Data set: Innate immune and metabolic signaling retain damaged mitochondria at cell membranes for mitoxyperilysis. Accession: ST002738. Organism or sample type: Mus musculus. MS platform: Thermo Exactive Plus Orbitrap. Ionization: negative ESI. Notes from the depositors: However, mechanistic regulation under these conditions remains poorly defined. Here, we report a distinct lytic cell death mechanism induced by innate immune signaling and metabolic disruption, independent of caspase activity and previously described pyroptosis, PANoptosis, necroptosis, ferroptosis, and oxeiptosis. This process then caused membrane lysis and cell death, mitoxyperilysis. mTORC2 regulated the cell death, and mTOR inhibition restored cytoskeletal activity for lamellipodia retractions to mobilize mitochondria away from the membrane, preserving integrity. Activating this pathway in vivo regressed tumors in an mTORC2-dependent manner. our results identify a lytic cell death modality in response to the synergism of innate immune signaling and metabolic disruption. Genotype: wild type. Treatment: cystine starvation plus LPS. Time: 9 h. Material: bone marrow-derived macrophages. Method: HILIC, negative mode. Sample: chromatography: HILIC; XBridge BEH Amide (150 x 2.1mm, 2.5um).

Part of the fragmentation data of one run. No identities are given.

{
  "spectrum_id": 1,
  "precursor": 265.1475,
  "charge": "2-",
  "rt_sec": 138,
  "moz": [59.0132, 79.9573, 96.9600, 146.2831, 265.1477],
  "I": [1, 1, 40, 1, 100]
}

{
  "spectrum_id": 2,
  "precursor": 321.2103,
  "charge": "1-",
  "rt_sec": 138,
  "moz": [96.9600, 321.2105],
  "I": [31, 100]
}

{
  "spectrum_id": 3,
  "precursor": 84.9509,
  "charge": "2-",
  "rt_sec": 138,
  "moz": [68.9558, 84.9509],
  "I": [3, 100]
}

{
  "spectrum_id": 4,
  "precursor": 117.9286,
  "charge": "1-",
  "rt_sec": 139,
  "moz": [100.9259, 117.9287],
  "I": [10, 100]
}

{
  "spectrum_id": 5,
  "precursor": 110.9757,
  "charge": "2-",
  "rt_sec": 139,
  "moz": [79.9570, 80.9648, 95.9521, 110.9757],
  "I": [8, 2, 2, 100]
}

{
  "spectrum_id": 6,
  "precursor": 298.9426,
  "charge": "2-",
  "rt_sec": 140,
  "moz": [79.9570, 80.9649, 91.6343, 96.9599, 98.9556, 242.9289, 298.9430],
  "I": [6, 1, 1, 1, 3, 1, 100]
}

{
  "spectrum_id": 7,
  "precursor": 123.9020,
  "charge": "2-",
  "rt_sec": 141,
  "moz": [57.0030, 58.4193, 60.1253, 62.6006, 66.1203, 74.3730, 93.0652, 115.1304, 117.0267, 123.9020],
  "I": [1, 1, 1, 1, 1, 1, 1, 1, 1, 100]
}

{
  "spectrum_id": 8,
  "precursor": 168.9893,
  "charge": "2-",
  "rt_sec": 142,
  "moz": [63.9619, 79.9570, 80.9648, 168.9894],
  "I": [1, 2, 1, 100]
}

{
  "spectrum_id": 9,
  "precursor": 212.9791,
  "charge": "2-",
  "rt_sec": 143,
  "moz": [69.3765, 131.2594, 141.3077, 146.0361, 168.9893, 169.0875, 193.4997, 193.9367, 197.9917, 219.1024],
  "I": [6, 6, 7, 6, 100, 6, 8, 6, 6, 6]
}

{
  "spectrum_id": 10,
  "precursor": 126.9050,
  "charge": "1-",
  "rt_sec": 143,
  "moz": [126.9050, 126.9290],
  "I": [100, 1]
}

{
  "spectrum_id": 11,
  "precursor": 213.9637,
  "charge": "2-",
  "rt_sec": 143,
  "moz": [100.0767, 134.0070, 150.0020, 170.0822, 213.9638],
  "I": [3, 52, 13, 3, 100]
}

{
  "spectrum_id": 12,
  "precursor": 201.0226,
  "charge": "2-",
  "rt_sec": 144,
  "moz": [79.9570, 96.9601, 121.0296, 121.0659, 139.7405, 141.8560, 165.0227, 197.2885, 201.0228, 208.4408],
  "I": [23, 10, 3, 62, 2, 2, 57, 2, 100, 3]
}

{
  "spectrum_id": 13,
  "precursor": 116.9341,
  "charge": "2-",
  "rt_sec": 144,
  "moz": [99.9257],
  "I": [100]
}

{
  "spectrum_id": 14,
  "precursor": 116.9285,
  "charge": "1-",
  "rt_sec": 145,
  "moz": [99.9258, 116.9285],
  "I": [10, 100]
}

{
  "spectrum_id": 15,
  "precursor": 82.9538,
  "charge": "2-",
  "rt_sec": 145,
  "moz": [66.9587, 82.9539],
  "I": [4, 100]
}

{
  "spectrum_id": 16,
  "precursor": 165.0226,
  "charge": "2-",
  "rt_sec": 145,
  "moz": [79.9569, 95.9522, 96.9600, 165.0227],
  "I": [3, 9, 85, 100]
}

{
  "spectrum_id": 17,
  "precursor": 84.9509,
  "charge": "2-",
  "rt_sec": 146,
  "moz": [68.9558, 84.9509],
  "I": [3, 100]
}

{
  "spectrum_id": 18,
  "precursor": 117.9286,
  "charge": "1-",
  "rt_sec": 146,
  "moz": [100.9259, 117.9287],
  "I": [10, 100]
}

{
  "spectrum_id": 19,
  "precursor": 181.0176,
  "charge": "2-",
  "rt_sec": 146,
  "moz": [57.9751, 79.9571, 80.9648, 96.9600, 101.0243, 116.9344, 137.9868, 181.0178],
  "I": [1, 4, 2, 100, 1, 1, 1, 57]
}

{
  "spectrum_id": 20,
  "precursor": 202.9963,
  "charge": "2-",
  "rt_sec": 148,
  "moz": [79.9570, 91.0229, 91.6317, 96.9601, 108.0217, 123.0452, 165.0226, 167.0186, 216.0558, 218.2597],
  "I": [31, 2, 4, 11, 13, 100, 54, 11, 2, 3]
}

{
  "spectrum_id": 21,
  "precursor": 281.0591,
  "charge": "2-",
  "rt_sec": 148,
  "moz": [79.9570, 93.0722, 95.9522, 96.9600, 115.0400, 241.0806, 281.0593, 367.1891, 482.1608, 483.1672],
  "I": [17, 1, 1, 15, 8, 6, 100, 1, 6, 1]
}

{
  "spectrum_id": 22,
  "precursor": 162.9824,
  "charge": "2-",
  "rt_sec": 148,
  "moz": [72.7912, 91.6318, 91.8637, 113.4201, 118.9926, 125.8997, 129.2597, 130.9993, 150.7263, 162.9827],
  "I": [2, 3, 2, 2, 100, 3, 2, 2, 2, 2]
}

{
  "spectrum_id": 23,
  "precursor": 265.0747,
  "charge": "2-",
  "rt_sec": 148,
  "moz": [59.0132, 79.9572, 96.9600, 99.0451, 146.2832, 165.0226, 265.0753],
  "I": [4, 2, 100, 49, 2, 9, 8]
}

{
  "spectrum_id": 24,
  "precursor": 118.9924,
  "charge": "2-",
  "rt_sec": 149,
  "moz": [56.4663, 60.3710, 76.9698, 88.9554, 92.6668, 101.9240, 105.1933, 118.9925, 123.6608, 135.6879],
  "I": [3, 3, 7, 3, 3, 28, 3, 100, 3, 3]
}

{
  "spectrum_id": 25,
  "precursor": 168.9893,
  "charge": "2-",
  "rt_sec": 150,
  "moz": [63.9619, 72.9927, 79.9570, 80.9649, 89.0430, 98.9559, 136.9550, 143.6855, 153.5481, 168.9895],
  "I": [1, 4, 4, 7, 1, 1, 16, 1, 1, 100]
}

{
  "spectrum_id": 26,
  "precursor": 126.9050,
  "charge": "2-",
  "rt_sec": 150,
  "moz": [126.9050, 126.9286],
  "I": [100, 1]
}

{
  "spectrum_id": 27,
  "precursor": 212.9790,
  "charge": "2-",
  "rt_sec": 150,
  "moz": [57.0340, 79.9571, 80.9648, 96.9599, 133.0488, 151.8332, 165.6216, 168.9894, 188.8061, 197.9917],
  "I": [12, 76, 20, 91, 23, 13, 13, 23, 13, 100]
}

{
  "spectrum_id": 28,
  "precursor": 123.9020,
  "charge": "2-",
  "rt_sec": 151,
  "moz": [50.9840, 59.9419, 78.7393, 79.9570, 81.0312, 104.2288, 119.9664, 123.9021, 141.9510, 142.2879],
  "I": [1, 1, 1, 1, 1, 1, 1, 100, 1, 1]
}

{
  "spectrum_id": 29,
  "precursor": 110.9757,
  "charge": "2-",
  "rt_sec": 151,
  "moz": [59.0132, 79.9570, 80.9649, 95.9345, 95.9522, 110.9757],
  "I": [1, 7, 1, 1, 2, 100]
}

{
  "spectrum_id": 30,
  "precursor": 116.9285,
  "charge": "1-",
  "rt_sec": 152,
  "moz": [99.9258, 116.9285],
  "I": [11, 100]
}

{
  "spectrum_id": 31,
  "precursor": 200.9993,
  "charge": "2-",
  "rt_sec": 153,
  "moz": [86.6881, 96.9600, 119.0170, 120.8709, 121.0661, 122.0389, 138.2076, 165.0227, 177.5034, 192.3204],
  "I": [2, 30, 2, 2, 2, 2, 2, 100, 2, 2]
}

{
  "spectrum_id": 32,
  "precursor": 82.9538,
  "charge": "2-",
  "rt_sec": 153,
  "moz": [66.9587, 82.9539],
  "I": [4, 100]
}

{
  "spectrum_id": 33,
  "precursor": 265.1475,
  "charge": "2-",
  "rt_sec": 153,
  "moz": [59.0132, 79.9570, 96.9600, 99.0451, 165.0227, 265.1477],
  "I": [5, 1, 48, 73, 12, 100]
}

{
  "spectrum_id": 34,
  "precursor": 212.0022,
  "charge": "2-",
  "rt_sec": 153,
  "moz": [79.9570, 80.9649, 115.1134, 124.0766, 132.0455, 149.6128, 172.4268, 173.7226, 212.0023, 233.1585],
  "I": [67, 54, 1, 1, 55, 1, 1, 1, 100, 1]
}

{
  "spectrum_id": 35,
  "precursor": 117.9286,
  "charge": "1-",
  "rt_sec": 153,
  "moz": [100.9258, 117.9287],
  "I": [9, 100]
}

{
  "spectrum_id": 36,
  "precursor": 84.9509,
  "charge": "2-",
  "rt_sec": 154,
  "moz": [68.9558, 84.9510],
  "I": [3, 100]
}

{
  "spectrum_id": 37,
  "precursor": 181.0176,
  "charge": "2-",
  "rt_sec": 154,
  "moz": [68.7201, 79.9570, 80.9648, 91.3966, 96.9600, 134.4537, 136.9668, 164.8703, 181.0177, 190.0455],
  "I": [2, 9, 2, 1, 100, 1, 2, 1, 82, 2]
}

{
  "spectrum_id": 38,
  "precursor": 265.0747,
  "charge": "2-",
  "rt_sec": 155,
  "moz": [59.0132, 96.9600, 99.0451, 145.0295, 165.0227, 265.0751],
  "I": [14, 79, 100, 5, 17, 9]
}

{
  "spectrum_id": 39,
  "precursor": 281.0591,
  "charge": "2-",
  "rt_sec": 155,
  "moz": [79.9570, 80.9649, 96.9600, 115.0400, 241.0811, 241.5824, 281.0593, 329.7666, 355.9381, 482.1619],
  "I": [13, 1, 14, 10, 4, 1, 100, 1, 1, 7]
}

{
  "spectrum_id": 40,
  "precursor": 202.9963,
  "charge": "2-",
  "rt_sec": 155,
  "moz": [79.9570, 96.9600, 123.0451, 125.4421, 143.7075, 157.3206, 165.0228, 172.9914, 209.2953, 211.1207],
  "I": [10, 5, 100, 2, 2, 2, 17, 8, 2, 2]
}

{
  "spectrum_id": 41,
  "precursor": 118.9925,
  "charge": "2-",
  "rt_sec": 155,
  "moz": [62.5969, 64.8169, 76.9696, 91.2249, 101.9242, 101.9298, 102.4268, 105.9655, 118.9925, 137.2986],
  "I": [8, 8, 14, 8, 80, 15, 11, 9, 100, 8]
}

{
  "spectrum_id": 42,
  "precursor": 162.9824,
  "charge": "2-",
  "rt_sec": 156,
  "moz": [55.8711, 79.4916, 109.8487, 118.2656, 118.9924, 125.8998, 151.8638, 155.1328, 176.7954, 182.0157],
  "I": [6, 7, 7, 7, 100, 11, 7, 7, 7, 9]
}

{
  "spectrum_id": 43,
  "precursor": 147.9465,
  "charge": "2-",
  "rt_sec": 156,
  "moz": [59.0133, 103.9567, 147.9466],
  "I": [2, 100, 5]
}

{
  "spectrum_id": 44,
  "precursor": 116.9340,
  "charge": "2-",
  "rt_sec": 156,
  "moz": [99.9258],
  "I": [100]
}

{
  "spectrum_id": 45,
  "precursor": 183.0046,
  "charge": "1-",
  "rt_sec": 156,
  "moz": [79.9569, 96.9600, 98.9559, 123.0089, 138.0200, 150.9707, 153.0068, 183.0047],
  "I": [2, 8, 3, 2, 2, 2, 9, 100]
}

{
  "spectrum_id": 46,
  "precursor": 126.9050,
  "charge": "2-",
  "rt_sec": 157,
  "moz": [126.9050, 126.9287],
  "I": [100, 1]
}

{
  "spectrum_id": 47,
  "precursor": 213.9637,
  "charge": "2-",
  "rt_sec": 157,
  "moz": [64.8743, 81.9528, 82.9607, 111.7414, 132.0454, 134.0070, 150.0019, 175.8540, 213.9638, 232.8295],
  "I": [1, 4, 2, 1, 4, 53, 13, 1, 100, 1]
}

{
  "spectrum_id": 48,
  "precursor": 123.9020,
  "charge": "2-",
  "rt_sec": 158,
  "moz": [60.1009, 67.1549, 73.4072, 87.0374, 88.6226, 104.0049, 123.9020],
  "I": [1, 1, 1, 1, 1, 1, 100]
}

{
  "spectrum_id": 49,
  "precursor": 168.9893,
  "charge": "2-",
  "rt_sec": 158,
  "moz": [72.9927, 79.9570, 80.9648, 81.0343, 91.8132, 125.0242, 125.0607, 136.9550, 168.9894, 172.5903],
  "I": [15, 15, 18, 6, 5, 5, 5, 58, 100, 4]
}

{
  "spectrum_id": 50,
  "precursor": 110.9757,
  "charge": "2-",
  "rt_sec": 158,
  "moz": [53.2829, 70.5776, 79.9570, 80.9649, 88.0173, 95.9345, 95.9524, 101.5134, 107.3570, 110.9757],
  "I": [1, 1, 8, 1, 1, 1, 1, 1, 1, 100]
}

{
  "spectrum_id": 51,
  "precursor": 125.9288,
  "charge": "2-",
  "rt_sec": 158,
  "moz": [64.6098, 67.4070, 73.6735, 104.3596, 105.1439, 113.4538, 117.0542, 121.8365, 125.9289, 129.7738],
  "I": [1, 1, 1, 1, 1, 1, 1, 1, 100, 1]
}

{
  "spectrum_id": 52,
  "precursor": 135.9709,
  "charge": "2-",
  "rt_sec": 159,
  "moz": [50.0126, 80.9649, 83.2821, 86.6789, 92.9210, 105.9604, 109.9420, 113.4042, 118.4026, 135.9710],
  "I": [1, 8, 1, 1, 1, 2, 21, 1, 1, 100]
}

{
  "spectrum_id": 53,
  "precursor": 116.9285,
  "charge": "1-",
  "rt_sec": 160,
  "moz": [99.9257, 116.9285],
  "I": [11, 100]
}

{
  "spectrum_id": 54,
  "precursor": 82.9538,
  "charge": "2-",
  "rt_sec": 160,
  "moz": [66.9587, 82.9539],
  "I": [4, 100]
}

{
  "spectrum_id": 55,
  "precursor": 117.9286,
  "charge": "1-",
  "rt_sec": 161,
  "moz": [100.9258, 117.9287],
  "I": [11, 100]
}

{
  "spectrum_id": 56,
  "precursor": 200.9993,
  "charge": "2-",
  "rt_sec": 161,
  "moz": [51.5205, 75.0274, 75.5816, 90.6576, 96.9601, 98.0630, 114.6554, 165.0226, 167.8938, 217.4217],
  "I": [7, 7, 8, 7, 29, 7, 7, 100, 9, 8]
}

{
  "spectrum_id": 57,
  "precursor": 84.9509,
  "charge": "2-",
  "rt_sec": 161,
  "moz": [68.9558, 84.9509],
  "I": [3, 100]
}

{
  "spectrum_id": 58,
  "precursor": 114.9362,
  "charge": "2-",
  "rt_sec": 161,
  "moz": [71.0134, 71.0497, 97.9312, 114.9361],
  "I": [1, 1, 6, 100]
}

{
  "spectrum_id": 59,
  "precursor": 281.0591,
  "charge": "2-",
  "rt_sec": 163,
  "moz": [79.9571, 96.9601, 115.0400, 116.9723, 223.0648, 241.0814, 241.3579, 249.8870, 281.0588, 482.1599],
  "I": [20, 42, 15, 4, 4, 13, 4, 3, 100, 4]
}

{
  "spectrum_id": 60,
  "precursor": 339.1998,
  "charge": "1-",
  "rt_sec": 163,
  "moz": [183.0121, 339.2000],
  "I": [4, 100]
}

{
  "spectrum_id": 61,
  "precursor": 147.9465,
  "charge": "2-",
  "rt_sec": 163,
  "moz": [51.6437, 67.4580, 71.0857, 91.6918, 95.8136, 103.5682, 103.8753, 103.9567, 136.3236, 147.9466],
  "I": [1, 1, 1, 1, 1, 1, 1, 100, 1, 2]
}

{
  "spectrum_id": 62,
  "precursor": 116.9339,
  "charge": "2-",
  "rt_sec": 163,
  "moz": [99.9257],
  "I": [100]
}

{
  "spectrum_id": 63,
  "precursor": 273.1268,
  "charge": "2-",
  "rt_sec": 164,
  "moz": [96.9600, 97.0657, 152.9862, 159.0663, 183.1390, 199.1338, 255.1234, 273.1269, 449.2942, 450.2973],
  "I": [100, 4, 6, 3, 10, 4, 12, 53, 37, 4]
}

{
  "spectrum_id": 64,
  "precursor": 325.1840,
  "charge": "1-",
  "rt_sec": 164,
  "moz": [183.0120, 325.1844],
  "I": [3, 100]
}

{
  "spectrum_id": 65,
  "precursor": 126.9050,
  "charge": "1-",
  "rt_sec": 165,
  "moz": [126.9050, 126.9289],
  "I": [100, 4]
}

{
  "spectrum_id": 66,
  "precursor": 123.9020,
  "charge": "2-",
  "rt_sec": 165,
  "moz": [56.8951, 114.7764, 123.9020],
  "I": [1, 1, 100]
}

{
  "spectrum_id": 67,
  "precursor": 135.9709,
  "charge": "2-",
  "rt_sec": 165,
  "moz": [59.8915, 79.9570, 80.9648, 91.6342, 105.7672, 105.9605, 109.9419, 121.2366, 135.9709, 149.3235],
  "I": [1, 1, 7, 1, 1, 2, 18, 1, 100, 1]
}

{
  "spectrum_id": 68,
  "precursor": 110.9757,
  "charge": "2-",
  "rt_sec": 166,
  "moz": [61.9425, 63.8938, 67.0183, 79.9570, 80.9650, 95.9345, 95.9521, 105.7903, 110.9757],
  "I": [1, 1, 1, 10, 1, 2, 3, 1, 100]
}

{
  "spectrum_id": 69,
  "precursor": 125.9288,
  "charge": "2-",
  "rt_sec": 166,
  "moz": [58.3914, 58.8565, 68.4499, 68.9587, 70.3114, 70.9763, 90.1632, 92.3221, 102.9779, 125.9289],
  "I": [1, 1, 1, 1, 1, 1, 1, 1, 1, 100]
}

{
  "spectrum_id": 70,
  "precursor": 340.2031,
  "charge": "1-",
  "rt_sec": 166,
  "moz": [90.9413, 96.9829, 104.1418, 183.0123, 184.0151, 214.9817, 340.2033],
  "I": [1, 1, 1, 2, 2, 1, 100]
}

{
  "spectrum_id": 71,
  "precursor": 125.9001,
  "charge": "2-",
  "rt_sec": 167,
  "moz": [57.3830, 59.5290, 59.5928, 63.3156, 64.2876, 67.0721, 67.1217, 125.8998, 136.3558, 137.7552],
  "I": [1, 1, 1, 1, 1, 1, 1, 100, 1, 1]
}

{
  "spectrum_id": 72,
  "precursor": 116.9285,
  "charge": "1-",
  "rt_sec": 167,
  "moz": [99.9257, 116.9285],
  "I": [11, 100]
}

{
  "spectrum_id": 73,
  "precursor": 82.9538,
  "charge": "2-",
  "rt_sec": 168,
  "moz": [66.9587, 82.9538],
  "I": [4, 100]
}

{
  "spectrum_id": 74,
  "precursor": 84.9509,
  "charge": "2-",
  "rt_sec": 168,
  "moz": [68.9558, 84.9509],
  "I": [4, 100]
}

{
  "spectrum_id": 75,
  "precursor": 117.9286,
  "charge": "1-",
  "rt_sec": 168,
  "moz": [100.9259, 117.9287],
  "I": [9, 100]
}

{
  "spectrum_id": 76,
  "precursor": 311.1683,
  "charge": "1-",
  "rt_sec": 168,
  "moz": [183.0120, 311.1685],
  "I": [6, 100]
}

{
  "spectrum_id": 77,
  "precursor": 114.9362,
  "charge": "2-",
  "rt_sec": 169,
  "moz": [71.0135, 71.0498, 97.9312, 114.9361],
  "I": [2, 1, 7, 100]
}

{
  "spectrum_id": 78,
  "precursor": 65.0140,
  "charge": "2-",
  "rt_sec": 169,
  "moz": [54.7366, 56.6300, 65.0140, 66.8420, 67.8538, 69.5671, 75.1108, 82.3760],
  "I": [1, 1, 100, 1, 1, 1, 1, 1]
}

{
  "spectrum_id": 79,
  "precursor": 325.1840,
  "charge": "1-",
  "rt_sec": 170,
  "moz": [183.0120, 325.1843],
  "I": [4, 100]
}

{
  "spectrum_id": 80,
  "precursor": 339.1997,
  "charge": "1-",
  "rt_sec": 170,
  "moz": [183.0120, 339.2000],
  "I": [4, 100]
}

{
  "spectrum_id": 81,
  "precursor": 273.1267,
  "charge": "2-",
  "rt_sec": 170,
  "moz": [96.9600, 97.0659, 152.9864, 183.1389, 255.1238, 273.1270, 338.1660, 393.2684, 449.2943, 450.2975],
  "I": [100, 1, 3, 3, 4, 70, 2, 1, 38, 6]
}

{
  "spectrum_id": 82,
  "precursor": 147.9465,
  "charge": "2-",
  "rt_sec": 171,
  "moz": [59.0132, 81.9052, 103.9567, 110.2831, 126.0322, 127.9998, 147.9466],
  "I": [1, 1, 100, 1, 1, 1, 5]
}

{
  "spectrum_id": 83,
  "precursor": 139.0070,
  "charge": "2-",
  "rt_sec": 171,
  "moz": [59.0131, 79.9088, 95.9344, 96.9600, 111.0088, 124.8720, 129.4582, 136.9086, 139.0070, 152.1822],
  "I": [3, 1, 3, 99, 1, 1, 1, 1, 100, 2]
}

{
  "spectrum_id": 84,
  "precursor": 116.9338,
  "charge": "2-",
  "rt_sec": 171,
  "moz": [99.9257],
  "I": [100]
}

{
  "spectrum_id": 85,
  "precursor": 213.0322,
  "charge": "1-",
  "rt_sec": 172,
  "moz": [79.9570, 96.9600, 97.0899, 185.0373, 185.9976, 206.9904, 213.0325],
  "I": [2, 29, 1, 18, 1, 1, 100]
}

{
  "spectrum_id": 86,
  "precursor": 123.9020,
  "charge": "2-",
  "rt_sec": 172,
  "moz": [66.2830, 78.3786, 123.9021],
  "I": [1, 1, 100]
}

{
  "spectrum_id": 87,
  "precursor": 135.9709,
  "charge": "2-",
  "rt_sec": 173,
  "moz": [52.3930, 69.9997, 77.0972, 79.0878, 80.9648, 105.9603, 107.2996, 109.9420, 113.9719, 135.9710],
  "I": [1, 1, 1, 1, 5, 4, 1, 23, 1, 100]
}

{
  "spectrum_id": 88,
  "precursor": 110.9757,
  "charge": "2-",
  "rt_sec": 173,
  "moz": [79.9570, 80.9650, 95.9344, 95.9522, 110.9757],
  "I": [8, 1, 1, 2, 100]
}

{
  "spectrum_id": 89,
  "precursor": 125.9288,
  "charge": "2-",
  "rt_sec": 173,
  "moz": [59.7486, 68.4690, 70.4314, 74.5280, 83.1060, 98.0030, 111.3662, 121.5163, 125.9289, 132.0003],
  "I": [1, 1, 1, 1, 1, 1, 1, 1, 100, 2]
}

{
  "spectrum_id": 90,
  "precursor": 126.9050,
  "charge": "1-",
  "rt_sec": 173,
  "moz": [50.0696, 89.9664, 126.9050],
  "I": [1, 1, 100]
}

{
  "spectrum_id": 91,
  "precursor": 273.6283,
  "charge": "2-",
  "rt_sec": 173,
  "moz": [96.9600, 98.9557, 152.9862, 183.1392, 255.1243, 273.6285, 338.1655, 449.2943, 450.2976, 451.2956],
  "I": [100, 2, 1, 2, 2, 16, 2, 29, 10, 2]
}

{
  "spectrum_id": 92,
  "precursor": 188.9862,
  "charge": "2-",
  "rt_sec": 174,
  "moz": [50.9882, 79.9570, 80.9649, 91.9361, 97.2771, 109.0294, 128.7331, 148.7883, 188.9863, 195.4906],
  "I": [2, 3, 25, 2, 2, 77, 2, 2, 100, 2]
}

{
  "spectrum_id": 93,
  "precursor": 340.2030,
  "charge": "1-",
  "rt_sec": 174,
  "moz": [96.9598, 156.8860, 175.0073, 183.0125, 205.9018, 246.1489, 272.9968, 288.7376, 340.2033],
  "I": [1, 1, 1, 1, 1, 1, 1, 1, 100]
}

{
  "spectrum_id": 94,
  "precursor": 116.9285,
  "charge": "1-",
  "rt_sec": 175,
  "moz": [99.9257, 116.9285],
  "I": [10, 100]
}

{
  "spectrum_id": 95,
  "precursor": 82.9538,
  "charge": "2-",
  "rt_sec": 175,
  "moz": [66.9587, 82.9538],
  "I": [3, 100]
}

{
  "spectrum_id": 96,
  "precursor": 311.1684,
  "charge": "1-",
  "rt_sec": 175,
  "moz": [183.0119, 311.1686],
  "I": [6, 100]
}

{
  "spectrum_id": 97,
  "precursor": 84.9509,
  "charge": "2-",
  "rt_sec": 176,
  "moz": [68.9558, 84.9509],
  "I": [4, 100]
}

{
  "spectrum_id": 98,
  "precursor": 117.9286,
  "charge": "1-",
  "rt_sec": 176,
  "moz": [100.9259, 117.9287],
  "I": [9, 100]
}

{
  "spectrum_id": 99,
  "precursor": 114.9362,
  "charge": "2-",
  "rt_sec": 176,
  "moz": [71.0134, 71.0497, 97.9313, 114.9361],
  "I": [2, 1, 7, 100]
}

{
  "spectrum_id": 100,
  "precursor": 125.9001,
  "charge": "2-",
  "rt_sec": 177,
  "moz": [51.5727, 53.3156, 63.0144, 65.1051, 78.7518, 79.3670, 85.5347, 122.5201, 125.8998, 133.4430],
  "I": [1, 1, 1, 1, 1, 1, 1, 1, 100, 1]
}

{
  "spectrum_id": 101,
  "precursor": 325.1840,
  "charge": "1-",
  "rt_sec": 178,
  "moz": [183.0119, 325.1842],
  "I": [4, 100]
}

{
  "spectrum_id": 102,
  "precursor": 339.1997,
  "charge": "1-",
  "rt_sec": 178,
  "moz": [183.0119, 325.9987, 339.2000],
  "I": [3, 1, 100]
}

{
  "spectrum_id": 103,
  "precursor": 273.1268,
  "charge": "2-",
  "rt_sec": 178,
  "moz": [96.9600, 152.9862, 183.1391, 199.1342, 255.1237, 273.1270, 338.1660, 393.2675, 449.2941, 450.2974],
  "I": [100, 2, 2, 1, 2, 69, 2, 1, 39, 7]
}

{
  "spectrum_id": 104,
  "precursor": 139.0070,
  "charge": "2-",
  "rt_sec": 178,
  "moz": [59.0132, 79.9569, 95.9344, 96.9600, 139.0071],
  "I": [2, 2, 1, 100, 96]
}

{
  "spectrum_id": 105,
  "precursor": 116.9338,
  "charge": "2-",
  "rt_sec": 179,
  "moz": [99.9257],
  "I": [100]
}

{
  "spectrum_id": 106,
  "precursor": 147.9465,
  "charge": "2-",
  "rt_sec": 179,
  "moz": [59.0132, 103.9566, 118.2744, 119.7194, 124.7525, 137.9615, 140.5414, 147.9466, 163.8659],
  "I": [1, 100, 1, 1, 1, 1, 1, 6, 1]
}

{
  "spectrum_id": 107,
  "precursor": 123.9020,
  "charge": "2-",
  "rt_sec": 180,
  "moz": [123.9020, 123.9344, 124.0074],
  "I": [100, 2, 1]
}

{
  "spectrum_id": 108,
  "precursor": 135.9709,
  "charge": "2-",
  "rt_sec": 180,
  "moz": [53.9018, 79.1269, 80.9649, 109.9419, 119.6864, 125.4452, 130.6936, 135.9710, 145.6854, 149.2810],
  "I": [1, 1, 8, 22, 1, 1, 1, 100, 1, 1]
}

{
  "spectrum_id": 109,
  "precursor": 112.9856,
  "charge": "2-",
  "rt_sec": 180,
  "moz": [68.9953, 112.9856],
  "I": [100, 9]
}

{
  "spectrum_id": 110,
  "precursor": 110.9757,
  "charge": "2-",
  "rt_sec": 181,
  "moz": [79.9571, 80.9648, 84.9519, 87.9456, 95.4439, 95.9345, 95.9522, 105.8018, 110.9757],
  "I": [7, 1, 1, 1, 1, 1, 2, 1, 100]
}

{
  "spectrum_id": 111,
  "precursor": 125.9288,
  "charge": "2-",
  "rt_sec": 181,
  "moz": [57.9350, 58.5771, 62.4427, 65.6914, 69.8362, 76.6528, 90.1125, 99.9018, 125.9288, 133.3151],
  "I": [1, 1, 1, 1, 1, 1, 1, 1, 100, 1]
}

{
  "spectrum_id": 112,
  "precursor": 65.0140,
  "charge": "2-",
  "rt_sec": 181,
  "moz": [65.0140, 84.6536],
  "I": [100, 1]
}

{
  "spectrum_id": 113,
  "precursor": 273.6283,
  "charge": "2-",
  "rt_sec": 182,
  "moz": [79.9571, 96.9600, 152.9868, 183.1393, 201.6650, 234.5667, 255.1237, 273.6285, 449.2940, 450.2980],
  "I": [2, 100, 1, 4, 1, 1, 5, 14, 26, 12]
}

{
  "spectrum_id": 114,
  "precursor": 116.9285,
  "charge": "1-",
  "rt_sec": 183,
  "moz": [99.9257, 116.9285],
  "I": [10, 100]
}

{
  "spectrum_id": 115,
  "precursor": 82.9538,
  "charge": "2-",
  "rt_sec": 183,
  "moz": [66.9587, 82.9538],
  "I": [4, 100]
}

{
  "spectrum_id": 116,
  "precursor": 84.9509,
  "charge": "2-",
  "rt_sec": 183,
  "moz": [68.9558, 84.9509],
  "I": [4, 100]
}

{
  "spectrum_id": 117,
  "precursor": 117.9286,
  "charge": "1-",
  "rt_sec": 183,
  "moz": [100.9259, 117.9287],
  "I": [10, 100]
}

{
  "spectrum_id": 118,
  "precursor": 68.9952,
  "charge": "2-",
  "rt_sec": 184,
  "moz": [50.9863, 53.4418, 53.9401, 67.3968, 68.9953, 76.1108, 81.2888, 89.5935, 89.6317],
  "I": [1, 1, 1, 1, 100, 1, 1, 1, 1]
}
